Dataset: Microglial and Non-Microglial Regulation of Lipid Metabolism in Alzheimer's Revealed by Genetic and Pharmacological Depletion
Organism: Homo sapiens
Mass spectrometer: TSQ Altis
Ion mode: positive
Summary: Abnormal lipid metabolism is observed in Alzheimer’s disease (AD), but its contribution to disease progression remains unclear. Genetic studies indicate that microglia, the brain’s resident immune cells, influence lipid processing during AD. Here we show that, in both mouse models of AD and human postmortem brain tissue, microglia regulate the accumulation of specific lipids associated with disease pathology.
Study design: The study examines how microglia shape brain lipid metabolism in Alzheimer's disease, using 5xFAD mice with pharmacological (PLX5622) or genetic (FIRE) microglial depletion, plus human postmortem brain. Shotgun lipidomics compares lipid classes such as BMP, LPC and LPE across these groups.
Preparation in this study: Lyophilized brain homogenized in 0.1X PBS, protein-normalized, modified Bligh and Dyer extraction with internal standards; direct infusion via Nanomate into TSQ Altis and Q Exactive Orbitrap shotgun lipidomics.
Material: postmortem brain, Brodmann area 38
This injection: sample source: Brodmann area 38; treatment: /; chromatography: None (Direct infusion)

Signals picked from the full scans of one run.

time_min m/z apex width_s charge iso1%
0.07 634.1 2.7e5 4 - -
0.07 586.7 1.3e5 7 - -
0.09 535.7 2.2e5 4 - -
0.09 825.0 5.9e4 7 - -
0.10 513.0 1.7e5 4 - -
0.10 593.8 8.7e4 12 - -
0.11 499.8 1.6e5 7 - -
0.11 648.6 9.9e4 5 - -
0.11 691.6 7.1e4 9 - -
0.11 708.9 5.9e4 6 - -
0.11 770.7 2.6e4 9 - -
0.12 509.0 5.0e5 4 - -
0.12 570.5 3.1e5 7 - -
0.12 542.7 2.9e5 7 - -
0.12 620.1 2.6e5 4 - -
0.12 597.0 1.3e5 3 - -
0.12 845.8 8.0e4 7 - -
0.12 551.9 6.7e4 6 - -
0.12 679.0 6.1e4 6 - -
0.12 695.0 5.6e4 7 - -
0.12 752.7 5.5e4 4 - -
0.12 792.8 4.3e4 10 - -
0.14 577.6 8.4e5 12 - -
0.14 529.6 1.9e5 6 - -
0.14 728.6 4.8e4 8 - -
0.15 533.1 3.3e5 4 - -
0.15 500.5 5.4e4 7 - -
0.15 770.0 5.4e4 7 - -
0.16 592.3 3.0e5 4 - -
0.16 560.9 1.9e5 4 - -
0.16 716.9 1.1e5 10 - -
0.16 799.1 5.9e4 4 - -
0.16 801.8 5.8e4 5 - -
0.17 528.8 1.3e5 5 - -
0.17 702.9 7.2e4 5 - -
0.17 604.6 6.4e4 7 - -
0.19 557.4 2.8e5 7 1 54
0.19 602.7 9.1e4 10 - -
0.20 541.8 4.6e5 11 - -
0.20 613.7 2.2e5 6 - -
0.20 532.2 1.8e5 13 - -
0.20 765.9 6.3e4 5 - -
0.20 659.8 5.0e4 5 - -
0.21 664.0 6.4e4 4 - -
0.22 503.9 1.6e5 3 - -
0.22 567.4 1.1e5 7 - -
0.23 715.8 9.5e4 13 - -
0.23 553.7 5.9e4 6 - -
0.23 843.1 5.2e4 6 - -
